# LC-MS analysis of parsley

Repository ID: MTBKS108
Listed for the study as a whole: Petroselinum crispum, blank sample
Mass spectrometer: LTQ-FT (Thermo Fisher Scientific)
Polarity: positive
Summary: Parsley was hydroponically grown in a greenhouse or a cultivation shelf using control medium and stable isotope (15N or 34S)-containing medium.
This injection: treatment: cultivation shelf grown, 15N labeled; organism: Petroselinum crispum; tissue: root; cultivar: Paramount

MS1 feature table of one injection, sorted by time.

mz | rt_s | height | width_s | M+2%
376.992 | 1034 | 1.1e4 | 48 | -
473.162 | 1038 | 3.8e4 | 60 | -
507.032 | 1038 | 2.9e4 | 39 | -
636.064 | 1038 | 2.4e4 | 37 | -
299.042 | 1038 | 1.8e4 | 33 | -
819.195 | 1038 | 1.6e4 | 37 | -
1127.648 | 1038 | 1.1e4 | 78 | -
323.073 | 1043 | 1.8e4 | 65 | -
172.073 | 1043 | 1.5e4 | 77 | -
459.219 | 1043 | 1.2e4 | 60 | -
607.114 | 1043 | 1.1e4 | 22 | -
562.953 | 1046 | 1.5e4 | 112 | -
418.019 | 1046 | 1.1e4 | 56 | -
471.184 | 1058 | 1.6e5 | 90 | -
560.322 | 1062 | 1.2e4 | 90 | -
313.116 | 1074 | 1.7e4 | 52 | -
843.095 | 1079 | 1.6e4 | 88 | -
551.194 | 1083 | 2.1e4 | 39 | -
911.263 | 1083 | 1.4e4 | 52 | -
375.104 | 1088 | 3.1e4 | 28 | -
571.127 | 1088 | 2.8e4 | 77 | -
587.090 | 1088 | 2.5e4 | 43 | -
339.141 | 1088 | 2.2e4 | 86 | -
550.197 | 1088 | 1.9e4 | 35 | -
525.190 | 1091 | 1.5e5 | 66 | 7
959.682 | 1091 | 1.5e4 | 125 | -
927.229 | 1091 | 1.4e4 | 31 | -
717.130 | 1091 | 1.3e4 | 67 | -
863.351 | 1093 | 5.6e4 | 47 | -
864.347 | 1093 | 2.1e4 | 43 | -
423.108 | 1093 | 1.2e4 | 129 | -
573.354 | 1093 | 1.1e4 | 58 | -
522.218 | 1095 | 2.5e4 | 55 | -
750.207 | 1095 | 1.2e4 | 73 | -
183.078 | 1099 | 8.4e4 | 59 | -
865.331 | 1099 | 2.8e4 | 57 | -
517.721 | 1099 | 1.4e4 | 25 | -
165.054 | 1099 | 1.2e4 | 55 | -
720.239 | 1102 | 3.4e4 | 136 | -
395.063 | 1106 | 1.6e4 | 116 | -
379.099 | 1110 | 1.1e5 | 163 | -
702.284 | 1110 | 1.2e4 | 130 | -
721.219 | 1114 | 2.3e4 | 191 | -
698.306 | 1118 | 8.6e4 | 131 | -
719.236 | 1121 | 1.1e5 | 139 | -
441.068 | 1121 | 2.3e4 | 128 | -
701.283 | 1124 | 4.1e4 | 178 | -
700.290 | 1124 | 4.0e4 | 174 | -
489.207 | 1126 | 8.2e4 | 167 | -
1059.371 | 1126 | 2.4e4 | 108 | -
964.828 | 1133 | 1.1e4 | 15 | -
734.187 | 1144 | 1.3e4 | 37 | -
471.216 | 1149 | 1.3e5 | 47 | -
734.191 | 1154 | 1.1e4 | 105 | -
472.220 | 1157 | 2.9e4 | 40 | -
705.237 | 1157 | 1.8e4 | 133 | -
562.952 | 1157 | 1.1e4 | 74 | -
386.201 | 1184 | 7.6e4 | 142 | -
522.202 | 1191 | 1.9e4 | 23 | -
394.055 | 1201 | 1.7e4 | 117 | -
475.214 | 1207 | 2.6e4 | 58 | -
531.253 | 1213 | 3.4e4 | 12 | -
959.682 | 1219 | 1.1e4 | 44 | -
210.060 | 1223 | 1.3e5 | 13 | -
964.826 | 1223 | 3.2e4 | 89 | -
962.242 | 1223 | 2.8e4 | 25 | -
517.716 | 1223 | 2.6e4 | 19 | -
747.079 | 1223 | 2.0e4 | 30 | -
614.745 | 1223 | 1.9e4 | 22 | -
748.638 | 1223 | 1.7e4 | 16 | -
675.752 | 1223 | 1.7e4 | 28 | -
520.465 | 1223 | 1.3e4 | 36 | -
438.979 | 1227 | 1.5e5 | 16 | -
211.058 | 1227 | 1.1e5 | 16 | -
409.019 | 1227 | 9.9e4 | 18 | -
259.120 | 1227 | 3.2e4 | 17 | -
563.835 | 1227 | 1.4e4 | 29 | -
550.197 | 1232 | 1.2e5 | 25 | -
778.108 | 1232 | 1.1e5 | 19 | -
779.115 | 1232 | 9.2e4 | 23 | -
749.154 | 1232 | 6.8e4 | 19 | -
571.126 | 1235 | 9.4e4 | 24 | -
587.089 | 1235 | 6.7e4 | 31 | -
555.153 | 1235 | 4.8e4 | 27 | -
843.098 | 1235 | 1.2e4 | 35 | -
895.288 | 1235 | 1.1e4 | 14 | -
891.334 | 1238 | 1.5e4 | 17 | -
927.223 | 1240 | 3.5e4 | 33 | -
926.218 | 1240 | 3.4e4 | 30 | -
325.210 | 1240 | 1.2e4 | 245 | -
472.239 | 1240 | 1.1e4 | 22 | -
586.081 | 1242 | 3.6e4 | 46 | -
557.127 | 1242 | 2.4e4 | 40 | -
911.258 | 1242 | 1.7e4 | 22 | -
701.286 | 1244 | 3.8e4 | 112 | -
813.375 | 1244 | 1.9e4 | 36 | -
897.267 | 1244 | 1.6e4 | 30 | -
612.644 | 1244 | 1.2e4 | 32 | -
489.207 | 1246 | 6.6e4 | 119 | -
310.074 | 1249 | 1.3e5 | 19 | -
